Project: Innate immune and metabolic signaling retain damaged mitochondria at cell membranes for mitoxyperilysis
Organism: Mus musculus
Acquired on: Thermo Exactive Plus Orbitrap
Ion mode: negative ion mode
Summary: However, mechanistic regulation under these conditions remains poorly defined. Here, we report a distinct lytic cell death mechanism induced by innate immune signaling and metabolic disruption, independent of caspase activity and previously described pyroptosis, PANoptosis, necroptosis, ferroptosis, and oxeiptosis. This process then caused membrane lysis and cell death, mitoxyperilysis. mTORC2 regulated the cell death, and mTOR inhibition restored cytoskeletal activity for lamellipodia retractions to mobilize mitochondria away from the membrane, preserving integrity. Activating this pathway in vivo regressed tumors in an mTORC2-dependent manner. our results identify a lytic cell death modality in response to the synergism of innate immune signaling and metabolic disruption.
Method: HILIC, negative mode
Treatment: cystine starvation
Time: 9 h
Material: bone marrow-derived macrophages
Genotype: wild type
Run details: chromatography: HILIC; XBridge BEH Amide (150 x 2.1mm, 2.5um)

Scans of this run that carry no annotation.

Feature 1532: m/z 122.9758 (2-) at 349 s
**top, >60%** 122.9759
**high, 25-60%** 79.9571, 94.9808

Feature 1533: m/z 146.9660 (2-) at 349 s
**top, >60%** 61.9879

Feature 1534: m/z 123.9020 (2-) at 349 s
**top, >60%** 123.9021
**low, <5%** 79.9571, 94.9807, 95.9841, 140.0629, 91.6340, 131.5786, 127.7811, 114.9027, 127.9963, 61.9541, 60.7376, 67.7822, 74.1170, 70.3207, 67.4135, 70.1095, 68.1209

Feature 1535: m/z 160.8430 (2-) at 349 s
**top, >60%** 78.9186, 80.9166
**high, 25-60%** 160.8432

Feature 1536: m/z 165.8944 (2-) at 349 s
**top, >60%** 80.9166
**high, 25-60%** 61.9878
**mid, 5-25%** 165.8943

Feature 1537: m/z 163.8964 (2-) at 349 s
**top, >60%** 78.9186
**high, 25-60%** 61.9878
**mid, 5-25%** 163.8965

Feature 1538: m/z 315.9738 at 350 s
**top, >60%** 78.9186, 160.8430, 80.9166
**mid, 5-25%** 293.1074, 309.0627, 85.9989, 215.8682, 153.1368, 116.9597, 170.7973

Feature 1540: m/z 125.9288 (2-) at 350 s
**top, >60%** 125.9289
**low, <5%** 56.9798, 57.9751, 139.4069, 96.1109, 77.1965, 122.4193, 115.4160, 60.5182, 89.0829, 123.2026, 82.6367, 75.5874, 118.0365, 78.6686, 97.9964, 89.8322, 109.7684, 68.7318, 52.5527, 70.8381, 57.1157, 60.0608, 55.3083

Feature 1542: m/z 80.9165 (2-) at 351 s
**top, >60%** 80.9166

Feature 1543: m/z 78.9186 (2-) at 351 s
**top, >60%** 78.9186

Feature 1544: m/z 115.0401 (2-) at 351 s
**top, >60%** 71.0498, 115.0401
**mid, 5-25%** 97.0295

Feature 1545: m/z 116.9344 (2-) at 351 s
**top, >60%** 116.9344, 99.9258

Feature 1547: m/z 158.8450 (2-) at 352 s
**top, >60%** 78.9186
**mid, 5-25%** 158.8453, 116.9287
**low, <5%** 114.9493

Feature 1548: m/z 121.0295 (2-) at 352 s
**top, >60%** 121.0296
**low, <5%** 132.5521, 74.1058, 137.2049, 96.2328, 64.5356, 80.6540, 80.3293, 63.1560, 74.9360, 76.5262, 54.8372

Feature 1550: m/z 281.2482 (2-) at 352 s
**top, >60%** 281.2485
**low, <5%** 231.9119, 284.4324, 185.3086, 205.9764, 91.1567, 132.4995, 67.7508, 54.7823, 182.5580, 148.2173, 168.8641, 86.1095, 87.4299, 52.0037

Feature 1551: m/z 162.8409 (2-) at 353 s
**top, >60%** 80.9166
**mid, 5-25%** 162.8411

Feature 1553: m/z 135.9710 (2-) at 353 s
**top, >60%** 135.9711
**mid, 5-25%** 109.9420, 80.9650
**low, <5%** 105.9604, 79.9571, 82.9690, 118.1439, 82.9607, 104.0181, 114.1875, 72.2965, 78.9183, 52.5906

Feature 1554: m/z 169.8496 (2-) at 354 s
**top, >60%** 169.8496
**mid, 5-25%** 80.9165, 78.9185
**low, <5%** 91.6331, 57.2559, 119.7921, 150.1161, 69.5575, 96.6926, 87.8290, 133.5711, 54.6245, 66.3919, 60.8444, 65.2052, 98.4766

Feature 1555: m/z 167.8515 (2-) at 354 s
**top, >60%** 167.8517
**mid, 5-25%** 78.9186
**low, <5%** 134.3607, 65.1823, 137.1266, 100.1785, 180.8577, 108.2645, 119.8517, 89.9676, 121.6933, 94.6207, 109.3409, 85.6874

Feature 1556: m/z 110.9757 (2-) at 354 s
**top, >60%** 110.9758
**mid, 5-25%** 79.9571
**low, <5%** 95.9523, 80.9649, 56.0535, 108.5653, 95.0020, 81.6391, 89.7906, 53.1021, 66.4957

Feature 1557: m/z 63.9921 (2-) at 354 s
**top, >60%** 63.9921
**low, <5%** 63.9621

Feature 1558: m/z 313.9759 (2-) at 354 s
**top, >60%** 78.9186
**mid, 5-25%** 158.8451, 91.6328, 280.3925, 161.3691, 102.8462, 281.0011, 52.7092, 191.1584, 326.7744, 62.3519, 104.1360, 101.6838, 107.8667, 129.4985, 61.1445, 151.8616, 84.5929, 53.0366, 71.4588

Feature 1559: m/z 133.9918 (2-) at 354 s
**top, >60%** 80.9649
**high, 25-60%** 133.9919

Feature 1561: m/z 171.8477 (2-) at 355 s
**top, >60%** 171.8479
**mid, 5-25%** 80.9165
**low, <5%** 180.9154, 193.5219, 147.1688, 151.7119, 182.3241, 87.4225, 104.5508, 61.9877, 80.7170, 125.4459, 50.1813, 52.4191, 52.9848

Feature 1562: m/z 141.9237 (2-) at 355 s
**top, >60%** 99.9258, 109.9340
**high, 25-60%** 141.9241
**low, <5%** 146.1535, 115.9440, 149.9845, 69.0065, 120.9614, 145.7785, 140.1799, 104.1047, 72.3578, 108.2442

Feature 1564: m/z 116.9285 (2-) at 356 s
**top, >60%** 116.9286
**mid, 5-25%** 99.9258

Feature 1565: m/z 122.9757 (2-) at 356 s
**top, >60%** 122.9759
**high, 25-60%** 79.9571, 94.9808
**low, <5%** 64.9697

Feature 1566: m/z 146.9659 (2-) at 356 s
**top, >60%** 61.9879

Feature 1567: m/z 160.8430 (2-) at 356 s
**top, >60%** 78.9186, 80.9166
**high, 25-60%** 160.8431
**low, <5%** 125.9000

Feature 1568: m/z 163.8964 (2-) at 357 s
**top, >60%** 78.9186
**high, 25-60%** 61.9878, 163.8966

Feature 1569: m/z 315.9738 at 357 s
**top, >60%** 80.9165, 160.8430, 78.9185
**mid, 5-25%** 286.1874, 304.7106, 121.9386, 208.0513, 238.1926, 75.8954, 120.9853, 50.9095

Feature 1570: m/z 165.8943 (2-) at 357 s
**top, >60%** 80.9166
**high, 25-60%** 61.9878
**mid, 5-25%** 165.8946

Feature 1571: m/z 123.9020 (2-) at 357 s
**top, >60%** 123.9021
**low, <5%** 79.9571, 91.6331, 131.4448, 94.9807, 80.5195, 101.6100, 85.0082, 101.8774, 69.3650, 75.5833, 76.6417, 78.4929, 59.3682, 58.1677, 75.5444, 63.8250, 67.0174

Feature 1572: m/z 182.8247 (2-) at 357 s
**top, >60%** 182.8251
**high, 25-60%** 80.9165, 78.9185
**mid, 5-25%** 189.5956, 123.3267, 191.5064, 99.1229, 89.6913, 84.3826, 133.8329, 141.8305, 108.6968, 126.9733, 101.1348
**low, <5%** 99.7380, 80.9416, 53.5268

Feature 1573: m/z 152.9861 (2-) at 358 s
**top, >60%** 120.9602, 152.9866
**high, 25-60%** 79.9571
**mid, 5-25%** 76.9698, 58.9338, 103.1277, 145.1596, 88.1343, 80.7158
**low, <5%** 59.6942, 80.5185, 59.2852

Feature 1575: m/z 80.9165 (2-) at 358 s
**top, >60%** 80.9166

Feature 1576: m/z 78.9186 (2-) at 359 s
**top, >60%** 78.9186

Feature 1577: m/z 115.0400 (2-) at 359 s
**top, >60%** 71.0498
**high, 25-60%** 115.0401
**mid, 5-25%** 97.0295

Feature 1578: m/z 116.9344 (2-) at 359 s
**top, >60%** 116.9344
**high, 25-60%** 99.9258

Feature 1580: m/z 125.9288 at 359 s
**top, >60%** 125.9289
**low, <5%** 105.1267, 97.8653, 109.0788
